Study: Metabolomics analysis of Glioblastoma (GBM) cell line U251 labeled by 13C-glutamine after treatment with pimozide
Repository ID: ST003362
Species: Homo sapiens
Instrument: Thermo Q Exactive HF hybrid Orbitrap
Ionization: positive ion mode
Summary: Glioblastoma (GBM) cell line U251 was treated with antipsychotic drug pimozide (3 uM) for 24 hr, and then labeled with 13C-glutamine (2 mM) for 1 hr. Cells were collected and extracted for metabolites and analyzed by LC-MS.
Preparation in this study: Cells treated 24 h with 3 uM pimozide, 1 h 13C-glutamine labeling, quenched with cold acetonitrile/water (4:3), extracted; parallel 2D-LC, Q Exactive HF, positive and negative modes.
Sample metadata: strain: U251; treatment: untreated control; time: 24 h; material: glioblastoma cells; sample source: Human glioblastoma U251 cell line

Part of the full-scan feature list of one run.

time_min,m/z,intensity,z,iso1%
5.91,348.200,1.8e5,-,-
5.91,398.238,1.8e5,-,-
5.92,130.065,5.7e5,-,-
5.92,144.102,4.6e5,-,-
5.92,176.065,2.3e5,-,-
5.92,133.099,9.3e5,-,-
5.92,134.106,8.6e5,-,-
5.93,176.073,1.7e5,-,-
5.93,478.263,2.0e5,-,-
5.93,506.294,1.8e5,-,-
5.93,426.232,1.6e5,-,-
5.93,412.253,1.6e5,-,-
5.93,454.264,9.2e5,-,-
5.93,466.264,7.6e5,1,27
5.93,512.306,4.4e5,-,-
5.93,192.069,4.0e5,-,-
5.93,540.301,3.9e5,-,-
5.93,436.253,3.7e5,-,-
5.93,318.190,2.9e5,-,-
5.93,510.290,2.8e5,-,-
5.93,410.237,2.7e5,1,15
5.93,602.336,2.6e5,-,-
5.93,586.342,2.4e5,-,-
5.93,448.253,2.3e5,-,-
5.93,529.302,2.0e5,-,-
5.93,522.289,1.9e5,-,-
5.93,598.341,1.8e5,-,-
5.93,614.334,1.8e5,-,-
5.93,408.222,1.7e5,-,-
5.93,434.237,1.5e5,-,-
5.93,584.324,1.8e5,-,-
5.93,378.248,1.7e5,-,-
5.93,396.222,1.6e5,-,-
5.94,480.279,2.9e5,-,-
5.94,378.211,1.8e5,-,-
5.94,508.310,1.5e5,-,-
5.94,199.063,2.7e5,-,-
5.94,542.316,2.5e5,1,33
5.94,496.273,1.5e5,-,-
5.94,130.086,3.1e5,-,-
5.94,332.206,1.6e5,-,-
5.94,468.279,4.2e5,1,24
5.94,524.306,3.5e5,-,-
5.94,568.331,2.4e5,-,-
5.94,362.216,2.3e5,-,-
5.94,526.321,1.6e5,-,-
5.95,406.242,3.4e5,1,26
5.95,457.138,1.5e5,-,-
5.95,776.415,3.3e5,2,90
5.96,215.139,3.0e5,-,-
5.96,364.232,1.6e5,-,-
5.97,271.115,2.3e5,-,-
5.98,169.069,1.9e5,-,-
5.98,285.130,1.5e5,-,-
5.98,329.156,2.4e5,-,-
5.98,287.089,1.7e5,-,-
5.99,361.125,1.8e5,-,-
5.99,403.193,1.4e5,-,-
5.99,249.061,2.9e5,-,-
5.99,527.258,1.5e5,-,-
5.99,207.103,3.1e5,-,-
6.00,338.216,1.6e5,-,-
6.00,269.136,1.5e5,-,-
6.00,160.075,1.8e5,-,-
6.00,453.222,1.8e5,1,22
6.00,409.186,8.4e5,1,25
6.00,146.060,7.2e5,1,12
6.00,227.079,6.7e5,-,-
6.00,144.080,3.6e5,-,-
6.00,511.263,1.6e5,-,-
6.00,210.123,1.5e5,-,-
6.01,130.065,4.4e5,-,-
6.01,132.081,3.2e5,-,-
6.01,140.068,2.9e5,-,-
6.01,258.108,2.5e5,-,-
6.01,170.060,1.8e5,-,-
6.01,244.056,1.7e5,-,-
6.01,159.091,9.4e5,1,16
6.01,112.050,2.6e5,-,-
6.01,365.228,1.4e5,-,-
6.01,345.151,2.1e5,-,-
6.01,119.083,2.8e5,-,-
6.02,377.229,1.5e5,-,-
6.03,438.269,7.7e5,-,-
6.03,376.232,3.9e5,-,-
6.03,586.342,2.9e5,-,-
6.03,332.206,1.9e5,-,-
6.03,408.222,1.8e5,-,-
6.03,229.154,1.7e5,-,-
6.03,418.243,1.5e5,-,-
6.04,466.264,9.2e5,1,26
6.04,512.306,5.8e5,1,34
6.04,528.300,5.7e5,-,-
6.04,450.269,5.6e5,-,-
6.04,353.191,4.7e5,-,-
6.04,406.243,3.7e5,-,-
6.04,494.295,3.5e5,-,-
6.04,455.265,3.2e5,-,-
6.04,480.279,2.9e5,-,-
6.04,510.289,2.9e5,-,-
6.04,542.316,2.7e5,1,43
6.04,602.336,2.6e5,1,24
6.04,598.342,2.5e5,-,-
6.04,448.253,2.5e5,-,-
6.04,422.237,2.3e5,-,-
6.04,506.294,2.0e5,-,-
6.04,484.273,1.8e5,-,-
6.04,526.320,1.8e5,-,-
6.04,319.222,1.7e5,-,-
6.04,496.310,1.5e5,-,-
6.05,87.093,1.6e5,-,-
6.05,175.086,1.2e6,-,-
6.05,69.070,1.1e6,1,8
6.05,176.065,1.9e5,-,-
6.05,154.084,1.8e5,-,-
6.05,366.186,1.5e5,-,-
6.06,176.090,1.5e5,-,-
6.06,246.042,1.5e5,-,-
6.06,468.279,4.4e5,-,-
6.06,420.258,3.1e5,-,-
6.06,478.263,2.3e5,-,-
6.06,522.289,2.1e5,-,-
6.06,378.247,1.6e5,-,-
6.06,273.048,4.2e5,-,-
6.06,614.334,1.6e5,-,-
6.06,132.533,1.5e5,-,-
6.07,101.071,1.1e6,-,-
6.07,189.086,2.8e5,-,-
6.07,350.191,3.8e5,-,-
6.07,508.310,1.8e5,-,-
6.07,454.264,1.0e6,-,-
6.07,241.079,8.0e5,-,-
6.07,540.300,4.5e5,1,30
6.07,524.306,3.8e5,1,31
6.07,257.074,2.9e5,-,-
6.07,404.227,2.7e5,-,-
6.07,568.331,2.4e5,-,-
6.07,452.283,2.1e5,-,-
6.07,529.303,2.0e5,-,-
6.07,392.227,8.5e5,-,-
6.07,380.227,7.8e5,-,-
6.07,436.253,4.3e5,-,-
6.07,257.053,3.8e5,-,-
6.07,378.211,1.7e5,-,-
6.07,412.253,1.6e5,-,-
6.07,445.362,1.5e5,-,-
6.08,160.042,3.0e5,-,-
6.09,439.269,2.5e5,-,-
6.09,381.225,2.1e5,-,-
6.09,244.079,8.3e5,-,-
6.09,260.053,3.3e5,-,-
6.09,451.268,1.8e5,-,-
6.09,495.294,1.6e5,-,-
6.10,186.076,2.2e5,-,-
6.10,222.097,4.6e5,-,-
6.11,139.050,9.6e5,1,9
6.11,133.099,1.5e5,-,-
6.11,393.226,2.3e5,-,-
6.11,204.086,6.4e5,-,-
6.12,163.053,6.2e5,-,-
6.12,269.136,1.5e5,-,-
6.12,178.053,2.9e5,-,-
6.12,175.057,2.7e5,-,-
6.12,345.151,2.4e5,-,-
6.12,271.115,2.9e5,-,-
6.12,221.169,2.3e5,2,27
6.12,285.130,1.8e5,-,-
6.13,243.182,5.7e5,2,29
6.13,287.089,2.2e5,-,-
6.13,329.156,2.7e5,1,19
6.13,345.129,1.6e5,-,-
6.14,88.021,9.4e5,1,3
6.14,186.112,5.8e5,1,11
6.14,132.077,2.4e5,-,-
6.14,361.125,2.3e5,-,-
6.16,377.228,2.3e5,-,-
6.16,224.128,1.0e6,1,13
6.16,421.254,2.0e5,-,-
6.16,456.225,3.3e5,1,13
6.16,227.139,1.6e5,-,-
6.16,395.240,1.5e5,-,-
6.17,146.165,6.3e5,1,7
6.17,203.102,2.0e5,-,-
6.17,546.258,1.8e5,-,-
6.17,530.262,1.5e5,1,21
6.17,472.220,3.5e5,1,27
6.17,61.011,2.9e5,-,-
6.17,178.086,2.7e5,-,-
6.17,102.055,8.8e5,-,-
6.17,410.184,2.9e5,-,-
6.17,83.060,2.0e5,-,-
6.17,138.055,4.5e5,-,-
6.17,170.117,2.7e5,-,-
6.17,106.048,1.8e5,-,-
6.17,468.225,1.7e5,-,-
6.18,130.159,5.5e5,-,-
6.18,398.183,2.8e5,1,13
6.18,484.220,2.4e5,1,16
6.18,87.026,1.8e5,-,-
6.19,349.117,4.3e5,1,18
6.19,215.139,3.0e5,-,-
6.19,365.227,2.6e5,-,-
6.19,304.175,1.6e5,-,-
6.19,366.210,1.9e5,-,-
6.19,540.302,1.7e5,-,-
6.19,338.217,1.5e5,-,-
6.19,324.201,2.5e5,-,-
6.19,162.058,2.3e5,-,-
6.20,292.175,2.7e5,-,-
6.20,174.058,1.7e5,-,-
6.20,121.101,1.6e5,-,-
6.20,242.078,1.8e5,-,-
6.21,280.175,1.7e5,-,-
6.21,266.159,1.6e5,-,-
6.21,280.263,3.4e5,-,-
6.21,131.070,1.7e5,-,-
6.21,354.212,2.1e5,1,29
6.21,192.069,1.7e5,-,-
6.21,125.059,1.5e5,-,-
6.22,278.159,4.2e5,-,-
6.22,415.164,2.7e5,1,26
6.22,716.734,1.5e5,-,-
6.22,157.086,1.5e5,-,-
6.22,145.097,3.6e5,-,-
6.22,340.196,3.3e5,-,-
6.22,100.021,1.7e5,-,-
6.22,311.127,1.7e5,-,-
6.22,165.091,1.4e5,-,-
6.22,176.055,6.6e5,1,7
6.22,330.059,2.0e5,-,-
6.22,152.093,1.6e5,-,-
6.23,164.037,7.6e5,-,-
6.23,146.027,5.6e5,-,-
6.23,130.050,3.7e5,-,-
6.23,248.149,1.6e5,-,-
6.23,135.066,1.5e5,-,-
6.23,215.127,1.4e5,-,-
6.23,359.315,1.5e5,-,-
6.24,148.042,1.0e6,-,-
6.24,166.053,8.4e5,-,-
6.24,205.081,3.6e5,-,-
6.24,177.102,2.8e5,1,15
6.24,635.138,2.1e5,-,-
6.24,206.048,2.1e5,-,-
6.24,134.044,2.0e5,-,-
6.24,308.088,2.0e5,-,-
6.24,158.045,1.7e5,-,-
6.24,182.081,1.7e5,-,-
6.25,127.086,1.6e5,-,-
6.26,117.102,2.6e5,-,-
6.26,237.087,3.8e5,1,13
6.26,279.685,2.2e5,-,-
6.26,175.086,4.5e5,-,-
6.27,172.144,4.8e5,1,9
6.28,614.159,2.6e5,-,-
6.28,320.188,9.4e5,1,19
6.28,160.598,6.5e5,-,-
6.28,309.591,1.0e6,-,-
6.28,161.596,2.0e5,2,28
6.31,310.092,2.3e5,-,-
6.31,134.117,5.6e5,1,7
6.32,269.976,1.7e5,-,-
6.33,150.077,8.8e5,1,8
6.33,146.092,3.8e5,-,-
6.33,153.073,3.4e5,-,-
6.33,131.089,2.7e5,-,-
6.33,148.060,1.7e5,-,-
6.34,102.091,3.2e5,-,-
6.34,615.155,1.6e5,-,-
6.34,613.156,1.0e6,-,-
6.34,134.060,8.2e5,-,-
6.34,414.232,2.5e5,-,-
6.34,176.037,1.6e5,-,-
6.35,180.086,3.6e5,-,-
6.35,124.075,2.7e5,-,-
6.35,398.237,2.1e5,-,-
6.35,618.173,4.3e5,-,-
6.35,198.097,3.6e5,-,-
6.35,376.341,2.5e5,-,-
6.35,148.096,2.0e5,-,-
6.35,282.279,5.3e5,1,23
6.35,165.065,4.5e5,-,-
6.35,454.263,2.8e5,-,-
6.35,294.154,2.8e5,-,-
6.35,284.127,2.3e5,-,-
6.35,396.221,2.1e5,-,-
6.35,348.201,2.0e5,-,-
6.35,472.273,1.6e5,-,-
6.35,350.217,1.4e5,-,-
6.35,365.227,2.0e5,-,-
6.36,476.393,2.4e5,-,-
6.36,408.221,1.8e5,-,-
6.36,298.149,1.6e5,-,-
6.36,156.042,2.6e5,-,-
6.36,70.065,1.8e5,-,-
6.36,235.165,5.6e5,-,-
6.36,203.052,2.1e5,-,-
6.36,205.118,1.7e5,-,-
6.36,119.083,3.2e5,-,-
6.36,186.112,1.9e5,-,-
6.36,526.285,1.5e5,-,-
6.36,452.248,3.1e5,-,-
6.36,362.216,1.9e5,-,-
6.36,498.289,1.6e5,-,-
6.37,378.211,4.3e5,1,26
6.37,440.248,4.0e5,-,-
6.37,203.223,1.6e5,-,-
6.37,381.224,1.5e5,-,-
6.37,122.081,6.7e5,-,-
6.37,140.068,5.0e5,-,-
6.37,366.211,4.1e5,1,24
6.37,162.050,2.6e5,-,-
6.37,334.185,2.4e5,-,-
6.37,392.226,2.4e5,-,-
6.37,436.253,2.4e5,-,-
6.37,262.050,2.2e5,-,-
6.37,377.227,1.7e5,-,-
6.37,510.289,1.6e5,1,32
6.37,143.081,1.5e5,-,-
6.37,528.300,1.5e5,-,-
6.37,80.948,1.5e5,-,-
6.37,380.227,3.6e5,-,-
6.37,271.074,2.8e5,-,-
6.37,424.253,2.5e5,-,-
6.37,514.285,2.4e5,-,-
6.37,426.232,2.1e5,-,-
6.37,393.224,1.9e5,-,-
6.37,480.279,1.6e5,-,-
6.37,170.117,1.5e5,-,-
6.37,466.263,1.9e5,-,-
6.38,203.138,3.9e5,-,-
6.38,114.055,1.9e5,-,-
6.39,204.086,5.0e5,-,-
6.39,186.076,1.6e5,-,-
6.40,158.092,1.7e5,-,-
6.40,160.096,1.7e5,-,-
6.40,337.159,3.1e5,-,-
6.40,156.101,1.8e5,-,-
6.40,244.079,1.5e5,-,-
6.40,464.247,1.5e5,-,-
6.40,494.257,1.5e5,-,-
6.41,512.268,2.2e5,-,-
6.41,508.274,2.2e5,-,-
6.41,76.076,1.7e5,-,-
6.41,360.200,1.6e5,-,-
6.42,438.232,5.7e5,-,-
6.42,478.263,2.7e5,-,-
6.42,260.053,2.1e5,-,-
6.42,404.226,1.9e5,-,-
6.42,118.077,8.4e5,-,-
6.42,116.426,3.8e5,-,-
6.42,115.716,3.8e5,-,-
6.42,72.072,3.3e5,-,-
6.42,90.091,3.0e5,-,-
6.42,283.122,2.6e5,-,-
6.42,154.026,1.1e6,-,-
6.42,241.167,3.3e5,-,-
6.42,434.237,2.6e5,-,-
6.42,143.069,3.2e5,-,-
6.43,138.052,1.0e6,-,-
6.43,160.034,3.1e5,-,-
6.43,562.408,2.6e5,-,-
6.43,390.212,2.1e5,-,-
6.43,194.048,1.1e6,-,-
6.43,199.064,2.2e5,-,-
6.43,120.102,1.2e6,-,-
6.44,122.084,4.6e5,-,-
6.44,420.222,2.7e5,-,-
6.44,159.043,2.5e5,-,-
6.44,376.195,4.7e5,-,-
6.44,422.237,4.5e5,-,-
6.44,450.233,4.3e5,-,-
6.44,496.275,2.9e5,-,-
6.44,179.140,2.4e5,-,-
6.44,174.123,8.7e5,-,-
6.44,146.165,8.2e5,-,-
6.44,123.091,5.0e5,-,-
6.44,364.195,4.8e5,-,-
6.44,164.128,5.8e5,-,-
6.45,335.144,2.6e5,-,-
6.45,305.133,2.3e5,-,-
6.45,146.117,1.7e5,-,-
6.45,322.185,1.6e5,-,-
6.45,324.201,1.6e5,-,-
6.45,124.075,1.4e5,-,-
6.46,282.279,3.5e5,-,-
6.46,278.159,2.5e5,-,-
6.46,290.159,1.8e5,-,-
6.46,280.263,2.1e5,-,-
6.46,262.164,1.7e5,-,-
6.46,139.075,1.7e5,-,-
6.46,334.185,1.7e5,-,-
6.46,95.085,1.6e5,-,-
6.46,101.060,1.5e5,-,-
6.46,454.263,1.4e5,-,-
6.46,340.195,1.9e5,-,-
6.46,115.075,1.9e5,-,-
6.46,141.091,1.7e5,-,-
6.46,204.123,1.6e5,-,-
6.46,432.280,1.5e5,-,-
